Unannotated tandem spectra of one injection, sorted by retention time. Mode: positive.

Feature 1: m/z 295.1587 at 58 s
<m_z>84.081 86.058 86.094 103.056 120.079 129.098 133.097 143.079 158.088 164.993 170.059 172.052 289.070 291.082</m_z>
<I>24 43 15 14 100 11 10 15 11 8 10 8 9 18</I>

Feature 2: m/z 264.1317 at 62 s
<m_z>86.094 91.053 101.103 110.072 120.078 140.075 156.074 173.058 178.067 204.085 224.082 240.100 246.100 264.135</m_z>
<I>18 9 13 46 19 10 13 12 9 11 16 12 32 100</I>

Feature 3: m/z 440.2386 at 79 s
<m_z>86.059 86.093 120.080 127.086 143.077 155.080 171.076 235.106 240.172 244.131 268.170 278.147 412.228 425.213</m_z>
<I>16 26 28 60 20 100 17 34 26 27 31 16 15 22</I>

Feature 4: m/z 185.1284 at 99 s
<m_z>84.082 86.093 114.092 116.069 129.100 132.080 140.102 142.962 143.934 155.994 168.082 173.086 178.972 181.951</m_z>
<I>96 62 43 74 57 57 87 62 60 57 43 100 40 43</I>

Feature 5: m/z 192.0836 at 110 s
<m_z>98.096 110.034 120.080 128.050 130.029 141.966 150.066 151.057 160.055 167.972 168.050 169.071 172.074 192.082</m_z>
<I>53 47 100 56 60 53 49 71 73 64 82 45 62 47</I>

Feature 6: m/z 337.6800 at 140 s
<m_z>84.043 86.095 120.081 130.049 136.075 143.117 147.076 171.112 227.102 233.129 244.130 245.133 261.124 268.166</m_z>
<I>8 4 4 15 11 63 25 16 10 20 100 10 15 4</I>

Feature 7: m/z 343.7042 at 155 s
<m_z>86.095 112.086 120.080 127.085 142.097 154.098 157.108 169.110 172.113 183.150 186.134 197.104 214.131 229.156</m_z>
<I>22 21 13 15 27 12 16 29 16 19 17 11 29 100</I>

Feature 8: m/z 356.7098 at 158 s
<m_z>86.095 96.078 152.080 153.100 155.105 169.103 181.096 195.125 197.101 199.180 212.151 223.118 229.154 240.144</m_z>
<I>23 10 11 25 42 25 15 12 10 18 11 12 100 37</I>

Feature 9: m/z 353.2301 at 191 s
<m_z>80.054 105.033 111.118 191.169 196.095 196.134 235.108 253.062 285.076 293.132 351.118 351.177 351.215 353.231</m_z>
<I>3 2 2 2 2 7 8 2 2 3 3 8 10 100</I>

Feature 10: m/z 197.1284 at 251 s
<m_z>115.958 137.056 151.069 153.952 156.959 169.131 170.051 170.134 172.956 179.144 187.078 193.000 193.097 197.130</m_z>
<I>7 9 9 7 7 40 8 7 8 9 12 10 9 100</I>

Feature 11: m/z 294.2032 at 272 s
<m_z>83.013 90.053 98.062 155.062 171.051 183.122 202.009 231.042 292.263 294.205</m_z>
<I>6 7 6 7 4 5 6 5 8 100</I>

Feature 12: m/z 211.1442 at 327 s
<m_z>76.924 86.094 97.018 98.060 110.057 112.113 138.130 162.105 171.115 183.151 184.115 189.083 196.088 211.147</m_z>
<I>6 11 9 23 9 10 9 6 8 14 9 6 12 100</I>

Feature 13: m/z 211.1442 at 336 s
<m_z>84.952 86.096 98.059 114.084 125.070 127.070 155.160 183.154 185.183 188.923 194.131 200.052 209.122 211.146</m_z>
<I>4 20 3 5 2 4 4 7 6 5 4 7 4 100</I>

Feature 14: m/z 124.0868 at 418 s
<m_z>84.044 124.086</m_z>
<I>5 100</I>

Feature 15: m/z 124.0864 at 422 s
<m_z>83.059 124.087</m_z>
<I>12 100</I>

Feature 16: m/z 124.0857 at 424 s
<m_z>106.073 124.087</m_z>
<I>8 100</I>

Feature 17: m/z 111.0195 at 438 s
<m_z>78.999 79.998 88.003 89.001 90.001 91.006 91.983 92.989 94.004 97.009 98.000 100.011 106.014 107.011</m_z>
<I>34 11 72 14 4 4 5 4 3 100 5 16 22 17</I>

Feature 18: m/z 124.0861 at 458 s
<m_z>79.054 124.086</m_z>
<I>3 100</I>

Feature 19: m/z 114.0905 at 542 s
<m_z>80.995 99.005 114.093</m_z>
<I>8 7 100</I>

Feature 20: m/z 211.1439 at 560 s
<m_z>84.081 86.094 125.073 132.053 135.115 144.064 149.088 151.117 154.074 168.075 181.070 195.090 211.146</m_z>
<I>15 12 7 8 5 7 7 10 7 7 8 6 100</I>

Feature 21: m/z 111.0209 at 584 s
<m_z>79.000 83.060 84.001 88.004 97.012 97.976 98.001 106.017 107.010 109.019</m_z>
<I>29 8 7 100 37 8 8 11 8 16</I>

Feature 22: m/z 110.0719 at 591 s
<m_z>79.001 88.005 93.048 97.012 110.073</m_z>
<I>17 34 6 46 100</I>

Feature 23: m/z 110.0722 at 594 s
<m_z>92.049 92.063 93.046 97.012 106.017 110.074</m_z>
<I>5 6 4 14 4 100</I>

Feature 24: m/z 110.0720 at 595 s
<m_z>83.069 87.004 88.004 93.046 97.011 106.011 110.072</m_z>
<I>5 4 9 4 4 3 100</I>

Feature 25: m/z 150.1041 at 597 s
<m_z>83.062 92.050 108.055 132.058 132.078 133.075 135.058 135.105 136.099 138.956 140.081 150.102</m_z>
<I>7 8 6 9 7 16 12 8 9 8 6 100</I>

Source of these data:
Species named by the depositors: Homo sapiens
Mass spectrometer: maXis
Sample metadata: setting: anaerobic; method: C18 reverse phase, positive ESI, maXis Impact HD; material: culture supernatant; extract: SPE, 100% methanol elution; medium: brain heart infusion broth; strain: Gardnerella vaginalis JCP8066
Title: HMP cultures full set
MassIVE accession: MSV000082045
